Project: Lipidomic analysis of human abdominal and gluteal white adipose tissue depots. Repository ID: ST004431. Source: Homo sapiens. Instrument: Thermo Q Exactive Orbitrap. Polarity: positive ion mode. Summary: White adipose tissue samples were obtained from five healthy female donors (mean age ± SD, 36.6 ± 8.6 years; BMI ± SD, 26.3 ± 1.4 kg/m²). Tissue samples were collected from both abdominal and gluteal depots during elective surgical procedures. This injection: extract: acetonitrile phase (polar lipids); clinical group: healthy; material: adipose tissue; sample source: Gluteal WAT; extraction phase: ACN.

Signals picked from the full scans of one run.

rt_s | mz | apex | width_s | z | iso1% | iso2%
1435 | 655.572 | 5.6e4 | 62 | - | - | -
1435 | 436.859 | 5.4e4 | 27 | - | - | -
1435 | 381.226 | 5.4e4 | 46 | - | - | -
1435 | 296.231 | 5.1e4 | 107 | - | - | -
1435 | 532.883 | 4.7e4 | 24 | - | - | -
1435 | 642.534 | 4.2e4 | 40 | - | - | -
1438 | 383.316 | 5.4e4 | 21 | - | - | -
1438 | 392.938 | 4.6e4 | 59 | - | - | -
1438 | 369.264 | 4.6e4 | 16 | - | - | -
1438 | 415.106 | 4.3e4 | 22 | - | - | -
1441 | 906.852 | 2.1e5 | 16 | 1 | 63 | -
1441 | 911.806 | 1.7e5 | 16 | 1 | 53 | -
1441 | 643.836 | 5.9e4 | 72 | - | - | -
1443 | 894.810 | 6.0e4 | 19 | - | - | -
1443 | 328.257 | 5.8e4 | 107 | - | - | -
1449 | 531.409 | 6.5e4 | 203 | - | - | -
1449 | 550.219 | 6.4e4 | 145 | - | - | -
1449 | 610.542 | 5.1e4 | 40 | - | - | -
1449 | 358.368 | 4.3e4 | 29 | - | - | -
1451 | 446.348 | 5.0e4 | 56 | - | - | -
1451 | 846.486 | 4.6e4 | 13 | - | - | -
1451 | 876.736 | 4.4e4 | 19 | - | - | -
1454 | 558.511 | 6.5e4 | 80 | - | - | -
1454 | 476.331 | 6.3e4 | 91 | - | - | -
1454 | 638.310 | 5.4e4 | 64 | - | - | -
1454 | 614.573 | 4.4e4 | 27 | - | - | -
1454 | 601.472 | 4.4e4 | 37 | - | - | -
1457 | 341.094 | 6.3e4 | 104 | - | - | -
1457 | 557.865 | 5.4e4 | 69 | - | - | -
1457 | 436.859 | 5.2e4 | 53 | - | - | -
1457 | 820.780 | 5.2e4 | 21 | - | - | -
1457 | 303.290 | 4.9e4 | 24 | - | - | -
1459 | 880.832 | 8.8e4 | 32 | - | - | -
1459 | 885.790 | 7.5e4 | 11 | - | - | -
1459 | 362.291 | 5.1e4 | 19 | - | - | -
1459 | 297.206 | 4.8e4 | 24 | - | - | -
1462 | 593.600 | 5.7e4 | 110 | - | - | -
1462 | 642.533 | 5.3e4 | 16 | - | - | -
1465 | 402.359 | 5.9e4 | 133 | - | - | -
1465 | 537.167 | 5.5e4 | 30 | - | - | -
1465 | 685.494 | 4.9e4 | 59 | - | - | -
1467 | 372.167 | 5.0e4 | 40 | - | - | -
1467 | 391.342 | 4.8e4 | 24 | - | - | -
1470 | 659.515 | 5.3e4 | 67 | - | - | -
1470 | 363.172 | 4.9e4 | 16 | - | - | -
1475 | 542.929 | 5.8e4 | 19 | - | - | -
1475 | 554.464 | 5.6e4 | 98 | - | - | -
1475 | 450.897 | 4.7e4 | 30 | - | - | -
1478 | 532.386 | 5.2e4 | 35 | 2 | 96 | -
1481 | 894.812 | 6.2e4 | 30 | - | - | -
1481 | 333.335 | 6.0e4 | 54 | - | - | -
1481 | 281.212 | 5.8e4 | 192 | - | - | -
1481 | 341.269 | 4.9e4 | 53 | - | - | -
1484 | 642.533 | 4.7e4 | 29 | - | - | -
1486 | 258.207 | 4.6e4 | 19 | - | - | -
1489 | 464.913 | 5.7e4 | 27 | - | - | -
1489 | 852.731 | 4.8e4 | 16 | - | - | -
1489 | 291.872 | 4.8e4 | 13 | - | - | -
1491 | 623.305 | 7.0e4 | 430 | - | - | -
1491 | 761.221 | 5.0e4 | 53 | - | - | -
1494 | 432.919 | 6.6e4 | 61 | - | - | -
1494 | 457.275 | 5.5e4 | 112 | - | - | -
1494 | 369.264 | 5.0e4 | 29 | - | - | -
1494 | 417.302 | 4.9e4 | 32 | - | - | -
1494 | 272.223 | 4.9e4 | 53 | - | - | -
1494 | 357.204 | 4.4e4 | 29 | - | - | -
1497 | 371.885 | 5.8e4 | 235 | - | - | -
1497 | 352.985 | 5.0e4 | 112 | - | - | -
1497 | 679.368 | 4.7e4 | 21 | - | - | -
1499 | 325.201 | 5.7e4 | 154 | - | - | -
1499 | 408.919 | 5.1e4 | 24 | - | - | -
1499 | 904.763 | 4.9e4 | 64 | - | - | -
1502 | 311.295 | 5.6e4 | 45 | - | - | -
1505 | 833.243 | 4.5e4 | 35 | - | - | -
1505 | 271.116 | 4.4e4 | 19 | - | - | -
1507 | 270.316 | 5.8e4 | 112 | - | - | -
1507 | 446.349 | 5.8e4 | 93 | - | - | -
1507 | 830.809 | 5.5e4 | 40 | - | - | -
1507 | 810.753 | 4.5e4 | 21 | - | - | -
1510 | 770.852 | 2.3e5 | 553 | - | - | -
1510 | 286.908 | 6.2e4 | 61 | - | - | -
1513 | 906.828 | 9.0e4 | 149 | - | - | -
1513 | 271.189 | 6.7e4 | 127 | - | - | -
1513 | 820.780 | 6.6e4 | 29 | - | - | -
1513 | 585.478 | 6.6e4 | 64 | - | - | -
1513 | 489.877 | 6.0e4 | 151 | - | - | -
1513 | 325.238 | 5.6e4 | 160 | - | - | -
1513 | 754.620 | 5.1e4 | 13 | - | - | -
1513 | 373.296 | 4.9e4 | 27 | - | - | -
1515 | 896.798 | 9.8e4 | 256 | - | - | -
1515 | 427.246 | 6.3e4 | 178 | - | - | -
1515 | 964.786 | 6.1e4 | 240 | - | - | -
1515 | 528.913 | 5.9e4 | 51 | - | - | -
1515 | 886.769 | 5.9e4 | 42 | - | - | -
1515 | 615.580 | 4.8e4 | 64 | - | - | -
1515 | 659.516 | 4.7e4 | 19 | - | - | -
1518 | 894.810 | 5.9e4 | 19 | - | - | -
1518 | 369.429 | 5.8e4 | 27 | - | - | -
1518 | 726.625 | 5.8e4 | 35 | - | - | -
1518 | 633.808 | 5.6e4 | 128 | - | - | -
1521 | 643.836 | 5.6e4 | 29 | - | - | -
1521 | 853.805 | 4.6e4 | 29 | - | - | -
1523 | 904.763 | 6.0e4 | 35 | - | - | -
1523 | 299.148 | 4.7e4 | 21 | - | - | -
1526 | 379.253 | 4.8e4 | 27 | - | - | -
1529 | 415.107 | 6.3e4 | 21 | - | - | -
1529 | 270.316 | 5.8e4 | 40 | - | - | -
1529 | 267.232 | 5.6e4 | 136 | - | - | -
1529 | 830.809 | 5.6e4 | 16 | - | - | -
1529 | 391.342 | 4.4e4 | 21 | - | - | -
1531 | 392.938 | 4.8e4 | 19 | - | - | -
1534 | 450.359 | 5.4e4 | 16 | - | - | -
1537 | 300.218 | 6.0e4 | 273 | - | - | -
1537 | 383.316 | 5.1e4 | 19 | - | - | -
1539 | 356.389 | 5.3e4 | 85 | - | - | -
1539 | 303.290 | 4.8e4 | 42 | - | - | -
1542 | 567.893 | 9.2e4 | 569 | - | - | -
1542 | 820.780 | 5.9e4 | 58 | - | - | -
1542 | 261.149 | 4.7e4 | 40 | - | - | -
1545 | 460.925 | 8.4e4 | 552 | - | - | -
1545 | 363.172 | 5.6e4 | 66 | - | - | -
1547 | 762.821 | 8.7e4 | 459 | - | - | -
1547 | 845.801 | 6.4e4 | 301 | - | - | -
1547 | 703.868 | 6.0e4 | 32 | - | - | -
1547 | 305.173 | 4.9e4 | 24 | - | - | -
1547 | 710.630 | 4.9e4 | 16 | - | - | -
1547 | 582.864 | 4.8e4 | 19 | - | - | -
1547 | 336.239 | 4.7e4 | 21 | - | - | -
1550 | 351.253 | 4.4e4 | 19 | - | - | -
1553 | 504.321 | 6.5e4 | 228 | - | - | -
1553 | 406.281 | 4.7e4 | 26 | - | - | -
1553 | 413.238 | 4.5e4 | 26 | - | - | -
1553 | 291.872 | 4.4e4 | 16 | - | - | -
1555 | 610.542 | 6.7e4 | 120 | - | - | -
1555 | 740.766 | 5.0e4 | 40 | - | - | -
1555 | 372.167 | 4.9e4 | 13 | - | - | -
1555 | 416.375 | 4.9e4 | 87 | - | - | -
1558 | 701.256 | 7.2e4 | 378 | - | - | -
1558 | 436.859 | 6.6e4 | 66 | - | - | -
1558 | 406.954 | 6.2e4 | 240 | - | - | -
1558 | 450.897 | 5.7e4 | 32 | - | - | -
1558 | 432.919 | 5.6e4 | 69 | - | - | -
1558 | 638.573 | 5.6e4 | 34 | - | - | -
1560 | 627.237 | 7.1e4 | 18 | - | - | -
1560 | 556.944 | 5.8e4 | 26 | - | - | -
1560 | 326.233 | 5.3e4 | 127 | - | - | -
1560 | 478.928 | 5.2e4 | 29 | - | - | -
1563 | 674.776 | 6.5e4 | 120 | - | - | -
1563 | 392.938 | 5.5e4 | 40 | - | - | -
1563 | 684.614 | 5.4e4 | 93 | - | - | -
1563 | 326.342 | 4.8e4 | 125 | - | - | -
1566 | 356.289 | 6.3e4 | 244 | - | - | -
1566 | 335.257 | 5.9e4 | 322 | - | - | -
1566 | 557.864 | 5.8e4 | 50 | - | - | -
1568 | 672.527 | 6.6e4 | 181 | - | - | -
1568 | 294.241 | 6.5e4 | 186 | - | - | -
1568 | 643.836 | 4.8e4 | 29 | - | - | -
1571 | 659.515 | 5.6e4 | 48 | - | - | -
1571 | 528.913 | 5.4e4 | 37 | - | - | -
1571 | 329.361 | 5.3e4 | 40 | - | - | -
1571 | 886.768 | 5.1e4 | 53 | - | - | -
1571 | 325.238 | 4.7e4 | 32 | - | - | -
1574 | 299.147 | 5.3e4 | 24 | - | - | -
1574 | 833.243 | 4.8e4 | 37 | - | - | -
1576 | 267.232 | 6.7e4 | 111 | - | - | -
1576 | 905.761 | 5.7e4 | 16 | - | - | -
1576 | 553.415 | 5.4e4 | 21 | - | - | -
1579 | 509.389 | 5.2e4 | 16 | - | - | -
1579 | 373.295 | 4.9e4 | 48 | - | - | -
1582 | 601.472 | 5.9e4 | 32 | - | - | -
1582 | 329.160 | 5.4e4 | 29 | - | - | -
1582 | 830.809 | 5.4e4 | 13 | - | - | -
1582 | 476.331 | 4.4e4 | 16 | - | - | -
1584 | 357.204 | 4.9e4 | 29 | - | - | -
1584 | 272.223 | 4.6e4 | 27 | - | - | -
1587 | 336.239 | 5.1e4 | 66 | - | - | -
1587 | 532.386 | 5.1e4 | 45 | - | - | -
1587 | 876.735 | 5.0e4 | 77 | - | - | -
1590 | 888.767 | 6.4e4 | 109 | - | - | -
1590 | 742.762 | 5.1e4 | 56 | - | - | -
1590 | 271.116 | 4.5e4 | 13 | - | - | -
1592 | 614.573 | 5.2e4 | 19 | - | - | -
1592 | 305.173 | 5.1e4 | 24 | - | - | -
1592 | 464.912 | 5.0e4 | 35 | - | - | -
1595 | 270.316 | 6.1e4 | 159 | - | - | -
1595 | 478.928 | 6.0e4 | 58 | - | - | -
1595 | 391.342 | 5.3e4 | 24 | - | - | -
1598 | 852.732 | 5.6e4 | 58 | - | - | -
1598 | 369.264 | 5.5e4 | 19 | - | - | -
1603 | 286.908 | 6.3e4 | 98 | - | - | -
1606 | 446.348 | 5.0e4 | 42 | - | - | -
1606 | 252.204 | 4.9e4 | 21 | - | - | -
1608 | 310.239 | 5.0e4 | 29 | - | - | -
1608 | 353.231 | 4.8e4 | 37 | - | - | -
1611 | 261.149 | 5.4e4 | 37 | - | - | -
1611 | 341.269 | 4.5e4 | 13 | - | - | -
1613 | 415.107 | 6.8e4 | 133 | - | - | -
1613 | 593.599 | 6.7e4 | 180 | - | - | -
1613 | 794.725 | 6.4e4 | 119 | - | - | -
1616 | 432.333 | 9.2e4 | 1056 | - | - | -
1616 | 687.203 | 8.2e4 | 526 | - | - | -
1616 | 853.731 | 7.4e4 | 308 | - | - | -
1616 | 904.763 | 6.6e4 | 69 | - | - | -
1616 | 476.330 | 6.2e4 | 37 | - | - | -
1616 | 448.281 | 4.9e4 | 26 | - | - | -
1619 | 257.191 | 1.2e5 | 983 | - | - | -
1619 | 454.866 | 5.5e4 | 64 | - | - | -
1619 | 853.805 | 4.9e4 | 37 | - | - | -
1619 | 347.316 | 4.3e4 | 29 | - | - | -
1621 | 448.351 | 8.1e4 | 561 | - | - | -
1621 | 566.571 | 6.9e4 | 204 | - | - | -
1621 | 293.869 | 5.4e4 | 26 | - | - | -
1621 | 613.184 | 5.2e4 | 21 | - | - | -
1624 | 550.512 | 6.6e4 | 77 | - | - | -
1624 | 531.409 | 6.4e4 | 225 | - | - | -
1624 | 329.361 | 5.6e4 | 27 | - | - | -
1624 | 810.719 | 5.2e4 | 19 | - | - | -
1627 | 665.462 | 8.4e4 | 634 | - | - | -
1627 | 306.243 | 5.5e4 | 11 | - | - | -
1629 | 475.311 | 8.9e4 | 804 | - | - | -
1629 | 291.872 | 7.5e4 | 212 | - | - | -
1629 | 528.772 | 5.1e4 | 66 | - | - | -
1632 | 293.197 | 1.5e5 | 1876 | - | - | -
1632 | 282.280 | 7.8e4 | 313 | - | - | -
1632 | 761.222 | 6.5e4 | 101 | - | - | -
1632 | 610.542 | 6.1e4 | 61 | - | - | -
1632 | 902.818 | 5.0e4 | 32 | - | - | -
1635 | 325.293 | 6.7e4 | 13 | - | - | -
1635 | 356.389 | 6.3e4 | 85 | - | - | -
1635 | 485.806 | 5.9e4 | 56 | - | - | -
1635 | 256.821 | 5.9e4 | 50 | - | - | -
1637 | 637.307 | 1.9e5 | 673 | - | - | -
1637 | 363.253 | 1.3e5 | 654 | - | - | -
1637 | 359.859 | 9.2e4 | 318 | - | - | -
1637 | 907.780 | 6.5e4 | 183 | - | - | -
1640 | 274.882 | 9.5e4 | 440 | - | - | -
1640 | 683.603 | 6.9e4 | 272 | - | - | -
1640 | 297.207 | 6.0e4 | 24 | - | - | -
1640 | 627.238 | 5.8e4 | 58 | - | - | -
1640 | 347.316 | 5.4e4 | 13 | - | - | -
1643 | 646.381 | 3.2e5 | 804 | - | - | -
1643 | 369.888 | 2.0e5 | 1093 | - | - | -
1643 | 470.813 | 1.2e5 | 384 | - | - | -
1643 | 429.844 | 9.5e4 | 553 | - | - | -
1643 | 263.165 | 7.2e4 | 217 | - | - | -
1643 | 446.348 | 6.3e4 | 48 | - | - | -
1643 | 271.116 | 5.9e4 | 21 | - | - | -
1643 | 281.843 | 5.5e4 | 40 | - | - | -
1643 | 460.293 | 5.4e4 | 74 | - | - | -
1643 | 687.444 | 5.2e4 | 32 | - | - | -
1643 | 326.233 | 5.1e4 | 11 | - | - | -
1645 | 536.167 | 1.8e5 | 496 | 1 | 48 | -
1645 | 420.320 | 1.7e5 | 448 | - | - | -
1645 | 427.847 | 1.6e5 | 472 | - | - | -
1645 | 422.327 | 1.5e5 | 188 | - | - | -
1645 | 265.180 | 1.3e5 | 1282 | - | - | -
1645 | 270.280 | 1.3e5 | 451 | - | - | -
1645 | 253.180 | 1.2e5 | 347 | - | - | -
1645 | 402.358 | 6.3e4 | 103 | - | - | -
1645 | 419.815 | 6.0e4 | 56 | - | - | -
1645 | 281.212 | 5.4e4 | 95 | - | - | -
1645 | 294.241 | 5.2e4 | 42 | - | - | -
1645 | 553.794 | 4.8e4 | 32 | - | - | -
1648 | 497.425 | 9.3e4 | 1123 | - | - | -
1648 | 820.740 | 6.7e4 | 205 | - | - | -
1648 | 464.895 | 4.9e4 | 27 | - | - | -
1648 | 427.246 | 4.7e4 | 27 | - | - | -
1648 | 369.264 | 4.6e4 | 29 | - | - | -
1651 | 334.838 | 7.7e4 | 154 | - | - | -
1651 | 894.811 | 7.1e4 | 191 | - | - | -
1651 | 305.173 | 5.0e4 | 32 | - | - | -
1653 | 411.173 | 1.4e5 | 756 | - | - | -
1653 | 330.009 | 1.4e5 | 440 | - | - | -
1653 | 450.359 | 8.2e4 | 217 | - | - | -
1653 | 879.821 | 6.5e4 | 114 | - | - | -
1653 | 417.818 | 6.5e4 | 117 | - | - | -
1653 | 293.869 | 6.1e4 | 34 | - | - | -
1653 | 585.478 | 5.5e4 | 88 | - | - | -
1653 | 311.295 | 5.4e4 | 98 | - | - | -
1653 | 518.433 | 4.2e4 | 27 | - | - | -
1656 | 264.853 | 6.6e4 | 138 | - | - | -
1656 | 367.247 | 4.7e4 | 29 | - | - | -
1659 | 251.047 | 6.1e5 | 929 | - | - | -
1659 | 563.823 | 1.2e5 | 641 | - | - | -
1659 | 269.248 | 9.8e4 | 1239 | - | - | -
1659 | 361.857 | 6.4e4 | 106 | - | - | -
1659 | 596.759 | 5.0e4 | 32 | - | - | -
1661 | 370.129 | 1.7e5 | 494 | - | - | -
1664 | 459.303 | 8.1e4 | 735 | - | - | -
1664 | 341.094 | 7.3e4 | 382 | - | - | -
1664 | 381.342 | 4.6e4 | 27 | - | - | -
1667 | 696.579 | 6.3e4 | 32 | - | - | -
1669 | 468.816 | 1.4e5 | 384 | - | - | -
1669 | 326.342 | 6.5e4 | 236 | - | - | -
1669 | 269.137 | 6.4e4 | 114 | - | - | -
1669 | 312.254 | 6.0e4 | 21 | - | - | -
1669 | 532.386 | 4.9e4 | 19 | - | - | -
1672 | 396.368 | 2.1e5 | 937 | - | - | -
1672 | 328.012 | 1.4e5 | 406 | - | - | -
1672 | 425.366 | 1.1e5 | 972 | - | - | -
1672 | 371.885 | 7.4e4 | 276 | - | - | -
1672 | 409.373 | 6.3e4 | 53 | - | - | -
1672 | 627.238 | 5.3e4 | 48 | - | - | -
1672 | 357.204 | 5.0e4 | 24 | - | - | -
1674 | 301.901 | 1.1e5 | 929 | - | - | -
1674 | 363.172 | 6.2e4 | 172 | - | - | -
1674 | 460.293 | 5.3e4 | 45 | - | - | -
1674 | 405.265 | 4.9e4 | 45 | - | - | -
1674 | 523.473 | 4.9e4 | 24 | - | - | -
1677 | 400.828 | 1.6e5 | 406 | - | - | -
1677 | 392.796 | 6.3e4 | 130 | - | - | -
1677 | 304.249 | 6.2e4 | 56 | - | - | -
1677 | 614.574 | 6.2e4 | 80 | - | - | -
1677 | 460.784 | 6.0e4 | 69 | - | - | -
1677 | 317.306 | 5.8e4 | 24 | - | - | -
1677 | 305.173 | 5.3e4 | 11 | - | - | -
1680 | 331.003 | 4.0e5 | 764 | - | - | -
1680 | 480.370 | 6.0e4 | 37 | - | - | -
1680 | 391.342 | 5.6e4 | 61 | - | - | -
1682 | 328.082 | 2.5e5 | 772 | - | - | -
1682 | 829.727 | 9.3e4 | 392 | - | - | -
1682 | 904.763 | 6.5e4 | 32 | - | - | -
1682 | 797.743 | 5.3e4 | 151 | - | - | -
1682 | 808.753 | 4.8e4 | 19 | - | - | -
1682 | 643.837 | 4.7e4 | 34 | - | - | -
1685 | 549.508 | 2.6e5 | 432 | - | - | -
1685 | 280.163 | 2.5e5 | 675 | - | - | -
1685 | 618.350 | 2.2e5 | 889 | - | - | -
1685 | 565.820 | 8.0e4 | 477 | - | - | -
1685 | 638.310 | 7.1e4 | 416 | - | - | -
1685 | 332.840 | 6.9e4 | 159 | - | - | -
1685 | 675.416 | 6.3e4 | 162 | - | - | -
1685 | 306.243 | 6.1e4 | 61 | - | - | -
1685 | 852.732 | 5.7e4 | 45 | - | - | -
1685 | 390.322 | 5.6e4 | 117 | - | - | -
1685 | 419.815 | 5.2e4 | 34 | - | - | -
1685 | 567.894 | 4.7e4 | 24 | - | - | -
1688 | 351.253 | 5.5e4 | 45 | - | - | -
1688 | 476.331 | 5.2e4 | 37 | - | - | -
1690 | 683.603 | 7.3e4 | 172 | - | - | -
1693 | 280.236 | 5.9e4 | 148 | - | - | -
1693 | 329.160 | 5.5e4 | 119 | - | - | -
1693 | 347.316 | 5.3e4 | 24 | - | - | -
1696 | 495.835 | 1.2e5 | 697 | - | - | -
1696 | 684.614 | 6.3e4 | 34 | - | - | -
1698 | 555.791 | 5.3e4 | 24 | - | - | -
1701 | 286.959 | 2.9e5 | 398 | - | - | -
1701 | 647.385 | 1.3e5 | 716 | - | - | -
1701 | 557.446 | 9.0e4 | 999 | - | - | -
1701 | 726.625 | 6.9e4 | 53 | - | - | -
1701 | 311.127 | 6.9e4 | 329 | - | - | -
1701 | 820.740 | 5.3e4 | 16 | - | - | -
1704 | 259.191 | 1.3e5 | 713 | - | - | -
1704 | 285.243 | 1.0e5 | 1180 | - | - | -
1704 | 261.149 | 6.2e4 | 111 | - | - | -
1706 | 447.279 | 2.9e5 | 929 | - | - | -
1706 | 473.325 | 5.1e4 | 26 | - | - | -
1709 | 566.572 | 5.4e4 | 32 | - | - | -
1712 | 523.474 | 6.2e4 | 48 | - | - | -
1712 | 427.246 | 5.3e4 | 53 | - | - | -
1714 | 837.738 | 7.2e4 | 504 | - | - | -
1714 | 701.256 | 7.1e4 | 74 | - | - | -
1714 | 295.213 | 7.0e4 | 421 | - | - | -
1714 | 326.233 | 6.0e4 | 56 | - | - | -
1714 | 907.781 | 5.7e4 | 32 | - | - | -
1714 | 504.321 | 5.5e4 | 37 | - | - | -
1714 | 272.223 | 5.5e4 | 45 | - | - | -
1714 | 448.281 | 5.1e4 | 32 | - | - | -
1717 | 372.320 | 2.1e5 | 735 | - | - | -
1717 | 277.129 | 1.7e5 | 828 | - | - | -
1717 | 337.216 | 8.5e4 | 630 | - | - | -
1717 | 518.371 | 5.4e4 | 37 | - | - | -
1717 | 863.755 | 5.3e4 | 40 | - | - | -
1719 | 281.212 | 6.7e4 | 90 | - | - | -
1719 | 402.358 | 6.1e4 | 66 | - | - | -
1719 | 660.292 | 5.8e4 | 34 | - | - | -
1719 | 357.204 | 5.5e4 | 32 | - | - | -
1722 | 633.808 | 8.1e4 | 170 | - | - | -
1722 | 409.257 | 5.6e4 | 82 | - | - | -
1725 | 251.001 | 2.6e5 | 716 | - | - | -
1725 | 356.389 | 6.9e4 | 72 | - | - | -
1725 | 325.201 | 6.2e4 | 175 | - | - | -
1725 | 774.274 | 5.7e4 | 175 | - | - | -
1727 | 402.825 | 1.5e5 | 382 | - | - | -
1727 | 263.238 | 1.0e5 | 1290 | - | - | -
1727 | 699.598 | 7.7e4 | 271 | - | - | -
1727 | 313.163 | 5.9e4 | 27 | - | - | -
1727 | 879.821 | 5.2e4 | 21 | - | - | -
1730 | 644.495 | 1.3e5 | 852 | - | - | -
1730 | 446.349 | 5.9e4 | 66 | - | - | -
1733 | 433.332 | 1.4e5 | 657 | - | - | -
1733 | 631.810 | 1.1e5 | 582 | - | - | -
1733 | 674.776 | 1.1e5 | 371 | - | - | -
1733 | 283.153 | 5.7e4 | 29 | - | - | -
1733 | 304.249 | 5.5e4 | 37 | - | - | -
1733 | 367.247 | 5.5e4 | 56 | - | - | -
1733 | 610.542 | 5.1e4 | 19 | - | - | -
1733 | 810.719 | 4.9e4 | 19 | - | - | -
1735 | 538.801 | 1.2e5 | 371 | - | - | -
1735 | 313.098 | 1.1e5 | 361 | - | - | -
